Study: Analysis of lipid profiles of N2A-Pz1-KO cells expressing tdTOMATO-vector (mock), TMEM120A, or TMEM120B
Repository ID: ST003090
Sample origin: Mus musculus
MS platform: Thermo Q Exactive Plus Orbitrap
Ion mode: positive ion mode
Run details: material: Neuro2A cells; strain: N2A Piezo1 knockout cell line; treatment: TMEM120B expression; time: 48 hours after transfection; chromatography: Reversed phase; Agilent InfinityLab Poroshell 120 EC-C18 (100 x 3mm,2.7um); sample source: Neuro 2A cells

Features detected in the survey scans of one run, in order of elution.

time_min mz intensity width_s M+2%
13.13 716.0457 3.1e5 6 -
13.13 890.6094 2.7e5 9 -
13.13 694.6335 2.2e5 13 -
13.13 808.6601 1.8e5 8 -
13.13 727.0371 1.1e5 8 -
13.13 744.4921 1.1e5 9 -
13.13 777.5814 1.0e5 15 -
13.13 482.4044 9.0e4 5 -
13.13 707.1382 8.9e4 5 -
13.13 899.5604 8.9e4 9 -
13.14 764.5904 3.0e5 6 -
13.14 692.5484 2.4e5 13 -
13.14 822.5626 2.1e5 15 -
13.14 775.5658 1.9e5 18 -
13.14 384.2063 8.6e4 5 -
13.15 874.5868 6.1e5 10 -
13.15 830.5677 4.8e5 10 -
13.15 788.5758 4.2e5 11 -
13.15 357.3355 1.2e5 11 -
13.15 836.6354 1.2e5 14 -
13.15 727.4507 9.6e4 7 -
13.15 353.1739 8.9e4 9 -
13.16 764.5578 9.2e4 6 -
13.17 932.6207 7.4e5 12 -
13.17 416.3878 6.1e5 8 -
13.17 774.5624 4.2e5 13 -
13.17 579.5338 3.2e5 10 -
13.17 915.5939 2.0e5 11 -
13.17 682.5598 1.7e5 4 -
13.17 840.6085 1.5e5 7 -
13.17 900.6019 1.3e5 7 -
13.18 737.6386 6.6e5 9 -
13.18 760.6272 3.9e5 8 -
13.18 655.5650 2.8e5 11 -
13.18 769.6034 2.3e5 10 -
13.18 776.5787 2.0e5 16 -
13.18 370.3671 1.3e5 11 -
13.19 396.4192 2.3e5 6 -
13.19 336.3252 9.7e4 6 -
13.19 678.5417 4.2e5 12 -
13.19 741.6545 2.6e5 9 -
13.19 726.9492 1.4e5 7 -
13.19 741.5598 1.1e5 9 -
13.20 366.3359 3.1e5 8 -
13.20 382.3671 2.5e5 11 -
13.20 751.5463 1.4e5 8 -
13.21 731.0383 4.2e5 7 -
13.21 736.5829 3.7e5 11 -
13.21 767.5243 1.8e5 10 -
13.22 777.5624 5.8e5 12 -
13.22 513.5063 2.4e5 10 -
13.22 417.3911 2.1e5 9 -
13.22 729.0552 1.9e5 7 -
13.22 701.5110 1.7e5 15 -
13.22 742.0279 1.5e5 3 -
13.22 789.5256 1.0e5 6 -
13.22 643.5650 9.7e4 12 -
13.23 662.5102 5.4e5 11 -
13.23 314.3045 4.8e5 11 -
13.23 798.5629 1.9e5 16 -
13.23 920.6203 1.7e5 11 -
13.23 608.5591 1.5e5 10 -
13.23 585.5556 1.3e5 13 -
13.23 731.9175 1.2e5 4 -
13.23 800.5465 1.1e5 6 -
13.24 510.4874 6.8e5 11 -
13.24 355.3755 5.8e5 10 -
13.24 492.4767 2.9e5 7 -
13.24 724.5478 2.6e5 8 -
13.24 369.3912 2.4e5 12 -
13.24 831.5715 2.3e5 10 -
13.24 740.5563 2.0e5 12 -
13.24 718.5639 1.3e5 14 -
13.24 725.5111 1.1e5 12 -
13.24 326.2530 9.3e4 10 -
13.24 376.3542 8.7e4 8 -
13.25 793.5667 5.6e5 13 -
13.25 512.5029 5.6e5 12 -
13.25 664.4899 4.1e5 12 -
13.25 325.3094 1.9e5 5 -
13.25 817.6133 9.2e4 6 -
13.25 797.5989 1.6e5 12 -
13.25 731.9414 1.6e5 4 -
13.25 788.5230 1.4e5 12 -
13.25 638.5013 1.2e5 13 -
13.25 739.5955 1.2e5 4 -
13.25 722.9551 1.0e5 3 -
13.26 731.5958 5.2e5 9 -
13.26 820.6606 2.6e5 10 -
13.26 899.5991 1.5e5 11 -
13.26 771.5116 1.4e5 9 -
13.26 1096.3075 1.0e5 4 -
13.26 653.9984 1.0e5 12 -
13.27 833.6723 5.5e5 12 -
13.27 862.5550 2.3e5 5 -
13.27 537.5233 2.2e5 11 -
13.27 737.5863 1.7e5 8 -
13.27 711.9448 1.6e5 6 -
13.27 868.6612 1.2e5 3 -
13.27 455.4927 1.1e5 5 -
13.27 308.2788 8.3e4 31 -
13.28 721.9526 6.0e5 7 -
13.28 893.6010 4.1e5 10 -
13.28 733.1870 1.5e5 8 -
13.28 1110.3191 1.2e5 5 -
13.28 1109.3161 9.6e4 7 -
13.28 812.5205 9.0e4 8 -
13.29 717.5621 5.4e5 18 -
13.29 794.5689 4.0e5 13 -
13.29 825.5814 1.3e5 19 -
13.30 828.5728 1.7e5 17 -
13.30 793.5395 1.3e5 18 -
13.31 745.0475 1.9e5 5 -
13.31 770.5074 1.7e5 12 -
13.31 498.3934 1.4e5 10 -
13.32 913.5764 6.3e5 12 -
13.32 619.4099 5.2e5 8 -
13.32 856.5842 2.5e5 14 -
13.32 635.4998 1.4e5 15 -
13.32 819.6573 5.1e5 12 -
13.32 822.5838 3.5e5 17 -
13.32 911.6300 2.6e5 7 -
13.32 722.4551 2.3e5 8 -
13.32 661.5156 2.1e5 13 -
13.32 715.5089 1.8e5 19 -
13.32 755.0351 1.7e5 11 -
13.32 666.6380 1.7e5 8 -
13.32 502.4457 1.6e5 11 -
13.32 371.2037 1.2e5 12 -
13.32 732.7680 1.2e5 7 -
13.32 876.6029 1.1e5 6 -
13.32 833.6368 1.1e5 13 -
13.32 506.4197 1.1e5 8 -
13.33 704.5582 5.9e5 15 -
13.33 814.5900 3.0e5 13 -
13.33 935.6394 2.3e5 17 -
13.33 860.5988 1.8e5 12 -
13.33 946.7170 1.4e5 8 -
13.33 316.3203 1.2e5 6 -
13.34 425.4457 3.5e5 11 -
13.34 696.6487 2.6e5 11 -
13.34 828.5494 2.4e5 12 -
13.34 770.2239 2.2e5 12 -
13.34 392.3724 1.8e5 8 -
13.34 426.4490 1.7e5 3 -
13.34 362.3409 1.2e5 10 -
13.34 623.6076 9.9e4 6 -
13.35 796.5961 7.4e5 19 -
13.35 851.5992 5.4e5 12 -
13.35 714.5052 3.7e5 18 -
13.35 834.6760 3.6e5 10 -
13.35 750.5642 3.1e5 12 -
13.35 758.0553 2.0e5 4 -
13.35 731.9247 1.4e5 7 -
13.35 822.6100 1.3e5 5 -
13.35 842.5528 1.2e5 10 -
13.35 1110.3198 1.0e5 3 -
13.36 385.3456 5.4e5 10 -
13.36 632.9195 3.5e5 9 -
13.36 705.5606 2.9e5 12 -
13.36 875.5984 2.1e5 13 -
13.36 620.4132 1.9e5 6 -
13.36 820.5847 1.7e5 4 -
13.36 1122.3235 1.6e5 6 -
13.36 896.6205 1.4e5 11 -
13.36 768.0434 1.3e5 9 -
13.36 619.5650 1.1e5 7 -
13.36 512.5505 1.1e5 5 -
13.37 518.4924 3.3e5 16 -
13.37 805.5768 2.6e5 17 -
13.37 1109.8173 1.7e5 8 -
13.37 591.9461 1.4e5 16 -
13.37 563.5389 1.0e5 8 -
13.38 757.0530 6.4e5 9 -
13.38 781.6120 3.0e5 10 -
13.38 804.3258 2.4e5 13 -
13.38 591.5702 2.1e5 13 -
13.38 643.4091 1.6e5 5 -
13.38 538.5093 1.5e5 7 -
13.38 917.6092 1.4e5 16 -
13.38 639.5907 9.3e4 5 -
13.38 860.6919 1.8e5 16 -
13.38 697.6521 1.4e5 9 -
13.39 804.5726 5.8e5 18 -
13.39 632.4173 4.8e5 7 -
13.39 845.6724 2.3e5 6 -
13.39 972.7328 1.4e5 9 -
13.39 781.0519 1.4e5 3 -
13.39 744.9483 1.2e5 5 -
13.39 749.5519 9.7e4 4 -
13.40 852.6029 2.4e5 12 -
13.40 857.5870 2.0e5 16 -
13.40 1154.7586 1.3e5 14 -
13.40 409.3820 1.0e5 6 -
13.40 724.9519 8.6e4 4 -
13.41 804.5502 8.0e5 10 -
13.41 780.6089 6.0e5 12 -
13.41 934.6362 3.8e5 12 -
13.41 770.0605 3.6e5 6 -
13.41 737.5674 2.8e5 11 -
